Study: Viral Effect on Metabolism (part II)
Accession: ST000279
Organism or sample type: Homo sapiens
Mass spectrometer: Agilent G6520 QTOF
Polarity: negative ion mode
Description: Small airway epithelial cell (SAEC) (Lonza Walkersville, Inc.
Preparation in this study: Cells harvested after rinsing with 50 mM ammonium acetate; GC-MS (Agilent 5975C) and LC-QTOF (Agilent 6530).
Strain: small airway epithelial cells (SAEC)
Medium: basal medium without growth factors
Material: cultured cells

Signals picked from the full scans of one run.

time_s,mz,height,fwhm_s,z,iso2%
953,603.002,1.3e4,11,1,15
954,565.046,1.2e5,11,1,5
954,259.022,2.3e4,12,1,-
954,587.028,1.9e4,11,1,6
954,624.984,4.2e3,12,1,-
960,447.061,4.3e3,10,1,14
961,425.080,1.9e4,11,1,13
964,237.091,4.3e3,4,-,-
973,346.055,1.3e4,11,1,-
978,77.040,4.1e4,19,1,-
979,165.019,7.5e5,17,1,1
979,121.030,6.8e5,17,1,1
979,187.001,1.9e4,14,1,-
979,353.027,1.6e4,10,-,-
979,202.975,9.7e3,14,1,-
979,143.012,3.9e3,14,-,-
990,588.074,5.8e3,10,1,-
991,604.068,4.4e3,11,1,-
1004,174.952,3.8e3,47,-,-
1008,633.125,1.3e4,12,1,15
1008,649.099,7.1e3,12,1,29
1009,611.143,5.8e4,12,1,15
1009,305.068,6.7e3,12,-,-
1034,247.056,4.5e3,22,-,-
1049,304.078,7.2e3,10,-,-
1055,434.296,5.0e3,470,-,-
1064,275.017,5.8e3,11,-,-
1067,197.040,7.1e4,12,-,-
1067,191.020,4.3e4,11,1,-
1067,116.025,8.4e3,12,-,-
1067,422.086,5.2e3,11,1,13
1075,742.066,6.8e3,11,1,-
1077,601.006,7.7e3,11,1,8
1078,579.025,4.5e4,11,1,7
1078,616.981,4.9e3,10,1,17
1078,402.994,4.3e3,12,1,-
1097,581.368,5.2e3,479,-,-
1100,402.010,3.8e3,12,-,-
1115,402.994,8.1e3,11,1,6
1122,426.021,1.0e5,12,1,3
1122,448.002,1.5e4,12,1,5
1122,441.040,1.1e4,12,-,-
1122,463.976,7.8e3,12,-,-
1141,408.281,4.0e3,336,-,-
1154,342.043,1.4e4,10,1,-
1154,358.017,8.0e3,10,1,10
1155,320.062,5.8e4,10,1,3
1155,302.051,3.3e4,10,1,3
1155,240.051,7.7e3,11,1,-
1160,376.943,4.0e3,12,-,-
1161,338.988,3.5e4,11,1,4
1161,360.969,7.4e3,11,-,-
1169,442.015,1.1e4,12,1,-
1179,481.976,2.3e4,10,-,-
1179,503.953,6.7e3,10,-,-
1184,482.961,2.8e4,15,1,5
1185,504.937,1.1e4,14,-,-
1186,402.994,3.6e3,14,1,-
1192,528.961,1.3e4,35,-,-
1193,529.958,7.2e3,32,1,-
1193,507.992,6.0e3,37,-,-
1193,392.902,3.9e3,32,-,-
1197,527.962,5.8e4,33,-,-
1197,263.475,6.1e3,31,-,-
1197,346.055,3.8e3,36,-,-
1198,516.972,6.7e3,22,2,-
1199,549.944,9.3e3,35,1,-
1199,587.974,7.8e3,30,-,-
1199,134.047,5.1e3,33,-,-
1200,505.987,1.6e5,36,1,-
1200,565.924,6.9e3,37,-,-
1201,543.942,1.3e4,38,-,-
1204,426.021,1.5e4,37,1,4
1209,338.989,5.0e3,10,1,-
1262,442.016,4.0e3,16,-,-
1263,521.982,3.5e4,15,1,5
1264,543.957,1.2e4,16,1,12
1336,264.952,4.2e3,12,-,-
1439,980.017,4.3e5,783,1,4
1439,119.036,8.0e4,7,1,-
1439,982.993,7.8e4,4,1,-
1439,805.985,5.6e4,4,1,2
1439,966.996,4.0e4,4,1,1
1439,255.232,3.7e4,4,1,-
1439,966.000,3.0e4,4,-,-
1439,1033.988,2.8e4,4,1,-
1439,283.263,2.4e4,4,1,-
1439,955.971,1.9e4,4,-,-
1439,1040.038,1.6e4,4,1,-
1439,1176.235,1.6e4,4,1,-
1439,996.012,1.1e4,4,1,-
1439,141.016,8.6e3,5,-,-
1439,705.991,8.1e3,174,1,-
1439,880.022,7.0e3,970,1,-
1439,957.967,5.8e3,4,-,-
1439,253.216,4.4e3,5,-,-
1443,396.864,7.6e3,232,-,-
1484,474.841,4.2e3,220,-,-
1485,336.898,1.5e4,272,-,-
1492,210.919,3.8e3,235,-,-
1497,258.921,8.9e3,342,-,-
1499,335.901,4.1e3,251,-,-
1504,210.920,3.7e3,101,-,-
1512,337.898,4.1e3,250,-,-
1562,310.901,5.0e3,218,-,-
1564,232.924,2.3e4,290,-,-
1564,116.962,4.7e3,439,-,-
1566,233.924,3.9e3,250,-,-
1572,194.939,6.0e3,387,1,-
1580,208.934,3.8e3,273,-,-
1581,292.891,1.0e4,238,-,-
1581,286.912,4.6e3,265,-,-
1597,154.947,5.5e4,328,-,-
1597,174.956,7.4e3,310,-,-
1597,156.947,5.6e3,314,-,-
1599,172.958,8.4e4,335,-,-
1599,173.958,1.0e4,287,-,-
1600,155.947,6.4e3,262,-,-
1602,136.937,1.5e4,303,-,-
1606,459.310,4.3e3,60,-,-
1607,285.047,8.7e3,204,1,-
1607,607.384,4.7e3,95,1,-
1607,315.253,4.2e3,10,-,-
1608,416.269,5.3e3,88,1,-
1608,230.989,3.7e3,252,-,-
1609,407.280,2.1e4,42,1,-
1609,476.335,4.8e3,42,-,-
1609,609.351,4.0e3,54,1,-
1610,280.983,7.2e3,23,-,-
1610,390.254,6.8e3,57,-,-
1610,449.290,5.3e3,54,-,-
1610,435.286,5.0e3,46,-,-
1610,461.292,3.6e3,16,-,-
1611,433.295,3.2e4,47,1,-
1611,275.220,1.9e4,42,1,-
1611,591.335,4.2e3,48,1,29
1612,447.275,4.8e3,63,-,-
1613,235.182,7.7e3,27,-,-
1613,461.295,4.5e3,25,-,-
1614,581.368,1.0e4,56,1,-
1614,330.983,7.7e3,12,-,-
1614,394.975,4.6e3,12,-,-
1615,380.975,4.8e3,10,-,-
1619,255.233,2.6e4,384,1,-
1621,265.149,1.8e4,10,1,7
1621,281.249,7.3e3,13,-,-
1621,227.202,5.6e3,14,1,-
1625,248.973,6.5e4,28,1,-
1625,330.987,4.1e3,53,-,-
1626,177.042,7.8e3,402,-,-
1627,253.020,8.2e3,198,-,-
1628,175.043,1.4e5,409,-,-
1644,176.045,1.8e4,403,-,-
1705,982.993,4.1e4,4,1,4
1705,1033.988,1.9e4,5,1,-
1705,1040.037,1.2e4,5,1,-
1705,955.970,7.9e3,4,1,38
1705,1176.235,5.8e3,12,1,-
1743,249.026,6.0e3,55,-,-
1753,249.028,6.2e3,8,-,-
1754,339.033,3.6e3,358,-,-
1768,249.025,6.5e3,14,-,-
1792,249.028,6.7e3,42,-,-
1795,330.984,3.8e3,281,-,-
1803,325.019,5.0e3,373,-,-
1818,249.024,6.3e3,15,-,-
1849,249.028,6.5e3,63,-,-
1880,209.069,4.2e3,384,1,-
1881,966.997,3.3e4,304,-,-
1881,283.264,1.9e4,378,-,-
1881,996.011,6.9e3,190,-,-
1890,249.024,6.2e3,4,-,-
1911,208.071,9.7e3,399,-,-
1931,207.069,6.4e4,405,-,-
1941,247.048,1.1e4,348,-,-
1941,285.099,1.1e4,377,-,-
1943,249.028,6.7e3,92,-,-
1970,157.123,4.3e3,364,-,-
1977,233.046,9.2e3,353,1,-
1977,59.015,4.6e3,391,-,-
1994,283.279,4.4e3,6,-,-
1995,285.115,1.2e4,6,1,-
1995,193.066,7.4e3,6,1,-
1995,325.035,4.0e3,6,1,47
1995,209.081,3.9e3,6,-,-
1996,207.082,6.9e4,6,-,-
1996,255.247,9.2e3,6,-,-
1996,119.025,7.6e3,4,1,-
1997,232.937,4.1e3,6,-,-
1998,172.969,1.5e4,6,-,-
1998,248.987,1.4e4,6,-,-
1998,233.059,9.2e3,6,-,-
2000,325.184,4.2e3,5,-,-
2002,253.020,3.7e3,40,-,-
2010,249.028,7.0e3,59,1,-
2028,982.992,7.4e4,4,1,3
2028,955.972,1.1e4,4,1,32
2028,1034.992,4.4e3,4,-,-
